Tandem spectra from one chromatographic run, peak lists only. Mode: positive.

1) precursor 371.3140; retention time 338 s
70.0685 4
72.0856 9
73.0489 30
111.0439 4
116.0710 6
129.0549 7
190.9962 5
192.9841 4
207.0027 4
222.9334 7
248.9865 22
250.9686 60
265.0272 8
266.9997 100
268.9755 8
281.0540 20
285.0220 4
355.0684 38

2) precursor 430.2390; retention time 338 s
69.0723 20
70.0691 18
86.0983 100
116.0724 19
130.0499 73
143.1175 56
147.0776 94
171.1134 22
201.0879 33
202.0863 31
216.1322 21
216.1472 17
230.1435 26
260.1469 29
260.1662 65
274.1028 25
284.1989 34
315.1768 23

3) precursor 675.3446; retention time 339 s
72.0847 5
120.0839 11
147.0746 10
177.1003 18
205.0888 9
208.1092 5
227.1017 7
244.1274 100
304.1547 6
304.1681 10
350.1306 8
350.1931 15
350.2044 6
354.1749 8
372.1809 7
432.2282 18
543.1410 5
675.3439 79

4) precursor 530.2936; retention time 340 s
70.0674 13
86.0974 35
155.1162 24
160.1348 18
182.1263 16
183.1073 21
183.1486 30
190.0750 22
200.1378 100
211.1046 15
211.1446 23
228.1355 90
286.1411 20
303.1561 15
341.1987 12
341.2226 35
455.2677 26
512.2255 12

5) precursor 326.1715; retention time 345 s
55.0580 4
70.0672 75
72.0828 32
84.0458 27
116.0710 100
138.0942 14
155.1183 8
183.1133 72
183.1458 2
211.1067 5

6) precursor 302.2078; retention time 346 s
55.0615 5
57.0636 5
69.0708 8
72.0825 100
80.0527 5
83.0531 6
86.0978 72
118.0836 10
126.0561 4
132.0965 6
143.1159 86
157.1314 25
171.1127 17
185.1264 17
189.1217 24
197.1214 6
211.9738 4
231.1626 11

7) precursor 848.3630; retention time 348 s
177.0504 3
215.1430 8
251.1111 4
281.0816 6
364.1147 43
364.1916 21
450.2485 4
517.2007 3
588.2147 3
588.2348 13
605.1993 3
606.1863 10
606.2408 100
606.3123 7
804.3660 4
818.1451 3
830.2509 3
848.3637 29

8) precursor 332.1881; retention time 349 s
55.0578 4
56.0533 7
72.0833 24
74.0620 13
84.0461 5
86.0959 4
101.0721 13
110.0962 5
128.1067 21
129.1021 9
132.1024 3
155.1178 3
173.1281 100
197.1258 3
201.1229 18
231.1705 5
243.1331 2

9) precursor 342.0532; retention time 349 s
70.0694 38
84.0444 25
95.0617 18
100.0790 27
139.9739 87
151.0769 45
152.0507 34
154.0524 23
180.0040 37
183.9658 37
197.1200 26
197.1358 26
222.0550 55
243.1291 100
250.0463 87
255.0488 59
263.0782 30
324.1532 74

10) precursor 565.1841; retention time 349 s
182.0833 9
195.0174 12
197.1376 22
219.1341 18
226.1169 47
227.1095 13
243.1335 24
287.1042 15
290.9971 11
297.0589 12
323.1140 100
323.1307 58
339.1962 8
340.2024 27
371.1436 9
444.1621 9
513.0728 15
565.1835 35

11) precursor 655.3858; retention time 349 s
70.0658 3
144.1063 4
183.1520 5
211.1448 10
215.1383 52
328.2244 100
329.2224 2
330.1571 2
354.1970 2
413.2598 3
413.2837 3
415.1190 3

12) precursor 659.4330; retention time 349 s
70.0687 3
173.1303 6
174.1376 5
197.1279 4
201.1235 5
211.1458 11
215.1396 51
245.1091 4
255.1029 3
328.2248 100
332.2058 3
332.2213 3
399.1549 3
549.1434 3
551.2471 2
641.3228 8

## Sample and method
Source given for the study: vinegar
Acquired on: Agilent 5977B,  TripleTOF5600
Material: commercial vinegar
Study: Comprehensive Metabolomic Comparison of Five Cereal Vinegars Using Non-Targeted and Chemical Isotope Labeling LC-MS Analysis
Repository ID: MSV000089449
